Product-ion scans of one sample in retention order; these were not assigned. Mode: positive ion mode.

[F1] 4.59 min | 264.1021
                   m/z Relative intensity (%)
---------------------------------------------
               91.0541                     14
              134.0459                     16
              151.0474                     10
              160.0521                     20
              182.0505                     59
              199.0641                     11
              217.0766                     30
              219.0926                     12
              262.0977                    100
              264.1031                     85

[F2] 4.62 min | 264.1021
                   m/z Relative intensity (%)
---------------------------------------------
              120.0468                     10
              134.0460                     16
              138.0576                      7
              151.0472                      7
              182.0496                     75
              262.0981                     51
              264.1026                    100

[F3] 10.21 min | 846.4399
                   m/z Relative intensity (%)
---------------------------------------------
              119.0859                     76
              135.0813                     23
              147.0662                      5
              233.0760                      8
              300.1131                      9
              415.2122                     44
              432.2375                     19
              437.1939                    100
              641.2847                      4

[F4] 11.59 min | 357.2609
                   m/z Relative intensity (%)
---------------------------------------------
               81.0698                      3
              296.2957                     50
              357.2616                    100

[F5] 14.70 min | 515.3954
                   m/z Relative intensity (%)
---------------------------------------------
               71.0847                      4
               95.0855                      6
              112.0284                     31
              121.0341                      3
              131.0018                     15
              194.1252                      2
              223.0498                     25
              231.1443                     45
              240.1484                      7
              295.1960                     23
              313.2058                     15
              331.2172                      7
              350.2587                    100
              359.2679                      2
              387.2432                     20
              515.3961                     35

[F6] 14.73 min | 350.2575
                   m/z Relative intensity (%)
---------------------------------------------
              112.0284                     23
              131.0021                     50
              231.1440                     13
              295.1949                     37
              313.2058                     22
              350.2578                    100

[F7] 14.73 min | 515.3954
                   m/z Relative intensity (%)
---------------------------------------------
               71.0845                      3
               85.1007                      6
              112.0282                     36
              131.0015                     18
              223.0497                     28
              231.1442                     47
              240.1499                      7
              295.1958                     24
              313.2068                     18
              350.2585                    100
              387.2441                     20
              515.3954                     37

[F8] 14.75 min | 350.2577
                   m/z Relative intensity (%)
---------------------------------------------
               82.9802                      8
              112.0282                     38
              131.0016                     92
              295.1966                     70
              313.2059                     51
              350.2576                    100

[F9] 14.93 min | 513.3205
                   m/z Relative intensity (%)
---------------------------------------------
               81.0693                      5
              197.0813                    100
              237.1118                     10
              513.3220                     14

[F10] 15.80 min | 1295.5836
                   m/z Relative intensity (%)
---------------------------------------------
              637.3051                     11
              654.3285                      1
              659.2868                    100
              660.2900                     35
              974.9387                      5
              977.9385                     12
             1293.5905                     14
             1295.5868                     49

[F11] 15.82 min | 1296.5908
                   m/z Relative intensity (%)
---------------------------------------------
              637.3043                      8
              659.2875                    100
              660.2907                     39
              677.2942                      1
              975.4543                      3
              977.9390                     13
             1293.5905                     10
             1294.1002                      9
             1294.5907                      7
             1296.5918                     37

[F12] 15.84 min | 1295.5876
                   m/z Relative intensity (%)
---------------------------------------------
              637.3056                     12
              654.3341                      1
              659.2872                    100
              660.2911                     36
              677.2972                      1
              975.4598                      4
              977.9367                     15
             1293.5979                     10
             1295.5895                     43

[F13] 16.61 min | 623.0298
                   m/z Relative intensity (%)
---------------------------------------------
              115.0866                    100
              393.9722                     40
              475.9950                     45

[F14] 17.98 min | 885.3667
                   m/z Relative intensity (%)
---------------------------------------------
              119.0857                    100
              377.0561                     10
              495.1351                      6
              571.1647                      6
              649.2119                      7
              689.2432                     10
              767.2874                      7
              807.3204                      7
              885.3666                     90

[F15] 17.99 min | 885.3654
                   m/z Relative intensity (%)
---------------------------------------------
               91.0541                     16
              119.0858                    100
              239.0471                      2
              313.1969                      1
              337.0236                      2
              377.0557                      8
              455.1038                      5
              571.1659                      4
              649.2126                      8
              689.2424                      7
              767.2889                      5
              807.3199                      4
              885.3673                     59

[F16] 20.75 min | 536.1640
                   m/z Relative intensity (%)
---------------------------------------------
               73.0460                     29
              147.0663                     53
              149.0457                     36
              207.0325                      9
              221.0850                     13
              223.0647                      7
              225.0436                      7
              265.0207                      5
              281.0520                    100
              299.0629                     59
              326.9668                     16
              341.0183                      7
              344.9779                     11
              415.0362                      8
              503.1071                     26
              519.1389                     15
              536.1665                     15

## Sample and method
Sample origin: Burkholderia dolosa
Instrument: impact II
Time: 48 h
Medium: LB
Strain: AU0158
Extract: ethyl acetate
Title: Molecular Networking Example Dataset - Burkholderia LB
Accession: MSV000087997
